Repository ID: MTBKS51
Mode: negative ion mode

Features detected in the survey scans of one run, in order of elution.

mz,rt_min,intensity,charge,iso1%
471.020,3.24,1.0e1,-,-
134.989,3.25,9.1e0,-,-
102.950,3.26,2.1e1,-,-
175.062,3.27,7.4e0,-,-
132.870,3.27,5.1e0,-,-
486.046,3.28,3.4e1,-,-
389.083,3.28,2.1e1,-,-
102.945,3.28,1.2e1,-,-
478.095,3.29,7.1e0,-,-
359.010,3.29,4.1e0,-,-
134.991,3.31,6.1e0,-,-
713.214,3.31,1.6e1,-,-
565.050,3.33,1.1e1,-,-
103.918,3.33,9.1e0,-,-
134.985,3.33,8.1e0,-,-
569.172,3.33,8.0e0,-,-
226.877,3.37,2.3e1,-,-
344.901,3.37,1.7e1,-,-
494.608,3.38,2.1e1,-,-
210.906,3.38,1.4e1,-,-
358.028,3.39,1.5e1,-,-
1091.023,3.40,4.5e1,-,-
480.043,3.41,4.4e1,-,-
152.894,3.41,2.5e1,-,-
465.045,3.41,2.5e1,-,-
461.027,3.41,2.3e1,-,-
325.094,3.41,1.7e1,-,-
545.019,3.42,3.9e1,-,-
477.023,3.42,3.4e1,-,-
918.093,3.42,2.8e1,-,-
546.978,3.42,2.6e1,-,-
1094.028,3.42,1.8e1,-,-
452.048,3.42,4.5e1,-,-
920.073,3.42,1.9e1,-,-
448.566,3.42,1.7e1,-,-
371.081,3.42,1.5e1,-,-
208.039,3.44,4.3e1,-,-
530.036,3.44,4.2e1,-,-
771.218,3.44,3.2e1,-,-
562.083,3.44,1.3e1,-,-
1056.325,3.44,9.1e0,-,-
1056.863,3.46,1.6e1,-,-
277.122,3.47,3.6e1,-,-
137.006,3.48,4.1e1,-,-
784.140,3.48,2.8e1,-,-
150.907,3.48,5.1e0,-,-
551.167,3.49,3.0e1,-,-
178.975,3.49,8.8e0,-,-
161.047,3.49,8.1e0,-,-
429.130,3.53,3.9e1,-,-
475.136,3.53,3.0e1,-,-
175.057,3.53,1.7e1,-,-
112.981,3.53,6.1e0,-,-
385.110,3.53,2.7e1,-,-
134.865,3.53,6.7e0,-,-
223.064,3.54,1.6e1,-,-
1216.907,3.55,2.1e1,-,-
1128.892,3.56,1.3e1,-,-
134.986,3.56,9.1e0,-,-
817.234,3.57,3.4e1,-,-
455.090,3.57,2.4e1,-,-
1216.383,3.57,1.6e1,-,-
178.980,3.57,1.0e1,-,-
323.131,3.58,4.6e1,-,-
102.950,3.59,2.0e1,-,-
428.111,3.59,4.1e0,-,-
175.056,3.59,1.9e1,-,-
611.129,3.59,1.9e1,-,-
165.897,3.59,4.1e0,-,-
610.156,3.60,4.5e1,-,-
1376.940,3.60,2.2e1,-,-
137.008,3.61,4.7e1,-,-
372.040,3.61,3.1e1,-,-
1289.431,3.62,1.3e1,-,-
1134.311,3.64,1.2e1,-,-
1537.487,3.65,1.6e1,-,-
643.098,3.65,1.2e1,-,-
1448.967,3.65,8.1e0,-,-
1288.901,3.66,6.1e0,-,-
522.090,3.68,1.3e1,-,-
115.920,3.68,1.0e1,-,-
162.985,3.68,1.0e1,-,-
448.035,3.68,1.0e1,-,-
1697.513,3.68,7.1e0,-,-
132.870,3.68,7.1e0,-,-
1449.989,3.68,5.1e0,-,-
151.041,3.68,3.0e0,-,-
511.090,3.69,1.3e1,-,-
152.902,3.69,7.1e0,-,-
385.114,3.70,3.3e1,-,-
145.929,3.70,7.1e0,-,-
114.939,3.70,5.1e0,-,-
164.040,3.70,3.5e0,-,-
183.013,3.71,1.8e1,-,-
206.973,3.71,1.8e1,-,-
178.977,3.71,8.1e0,-,-
493.113,3.74,2.5e1,-,-
843.130,3.74,1.2e1,-,-
807.189,3.75,4.1e1,1,58
842.218,3.75,7.1e0,-,-
797.075,3.75,5.1e0,-,-
593.152,3.75,3.6e1,-,-
161.044,3.75,3.3e1,-,-
803.200,3.75,2.5e1,-,-
844.118,3.75,1.1e1,-,-
449.034,3.75,4.1e0,-,-
359.009,3.76,3.5e1,-,-
101.025,3.76,2.2e1,-,-
401.068,3.76,1.5e1,-,-
118.991,3.76,8.1e0,-,-
255.113,3.76,6.3e0,-,-
102.948,3.77,2.1e1,-,-
784.138,3.77,2.1e1,-,-
415.041,3.77,1.8e1,-,-
112.984,3.77,9.1e0,-,-
449.034,3.79,4.1e0,-,-
466.079,3.81,3.9e1,-,-
375.142,3.81,3.7e1,-,-
310.088,3.82,3.6e1,-,-
222.056,3.83,3.6e1,-,-
880.149,3.83,1.0e1,-,-
526.034,3.84,4.7e1,-,-
417.103,3.84,3.1e1,-,-
937.284,3.84,2.7e1,-,-
455.089,3.84,2.4e1,-,-
113.022,3.84,1.5e1,-,-
899.109,3.84,1.4e1,-,-
386.600,3.84,6.1e0,-,-
134.983,3.84,6.1e0,-,-
856.148,3.85,2.6e1,-,-
1184.305,3.85,2.3e1,-,-
990.189,3.85,1.9e1,-,-
1258.242,3.85,9.1e0,-,-
484.024,3.86,2.7e1,-,-
600.073,3.86,2.4e1,-,-
521.998,3.86,1.4e1,-,-
134.867,3.86,1.0e1,-,-
520.000,3.87,2.3e1,-,-
183.012,3.89,1.7e1,-,-
498.082,3.91,2.8e1,-,-
499.050,3.92,4.6e1,-,-
1015.055,3.92,1.6e1,-,-
577.971,3.92,3.4e1,-,-
636.118,3.92,2.6e1,-,-
1247.264,3.92,2.5e1,-,-
662.133,3.92,1.7e1,-,-
714.111,3.92,1.1e1,-,-
891.158,3.93,3.5e1,-,-
791.047,3.93,2.9e1,-,-
345.905,3.93,2.7e1,-,-
694.110,3.93,1.7e1,-,-
332.008,3.93,1.5e1,-,-
572.999,3.94,1.2e1,-,-
541.037,3.95,1.6e1,-,-
195.060,3.96,1.6e1,-,-
890.156,3.96,1.2e1,-,-
151.037,3.97,2.4e1,-,-
341.104,3.97,1.9e1,-,-
447.148,3.97,4.2e1,-,-
537.000,3.97,3.6e1,-,-
524.185,3.97,1.2e1,-,-
675.085,3.97,1.0e1,-,-
115.916,3.97,8.4e0,-,-
535.987,3.98,4.8e1,-,-
179.068,3.98,4.2e1,-,-
922.093,3.98,3.7e1,-,-
531.026,3.98,3.4e1,-,-
863.143,3.98,3.3e1,-,-
473.081,3.98,3.3e1,-,-
796.170,3.98,2.8e1,-,-
209.045,3.98,1.5e1,-,-
537.947,3.98,1.4e1,-,-
221.082,3.99,4.7e1,-,-
456.043,3.99,2.4e1,-,-
502.096,3.99,7.1e0,-,-
681.231,4.00,2.3e1,-,-
134.983,4.00,5.1e0,-,-
183.015,4.01,2.2e1,-,-
121.029,4.01,1.6e1,-,-
153.090,4.02,2.2e1,-,-
708.061,4.02,1.6e1,-,-
307.089,4.03,3.4e1,-,-
433.202,4.03,1.4e1,-,-
495.034,4.03,7.1e0,-,-
146.928,4.06,6.3e0,-,-
162.984,4.08,8.1e0,-,-
747.255,4.08,2.8e1,-,-
103.925,4.08,1.0e1,-,-
102.949,4.09,1.8e1,-,-
162.986,4.09,1.0e1,-,-
112.987,4.09,6.1e0,-,-
103.919,4.10,1.1e1,-,-
493.068,4.10,9.1e0,-,-
118.989,4.10,8.1e0,-,-
536.180,4.10,8.1e0,-,-
591.269,4.10,6.1e0,-,-
372.035,4.11,1.7e1,-,-
414.163,4.11,9.1e0,-,-
128.931,4.11,5.1e0,-,-
206.972,4.12,1.5e1,-,-
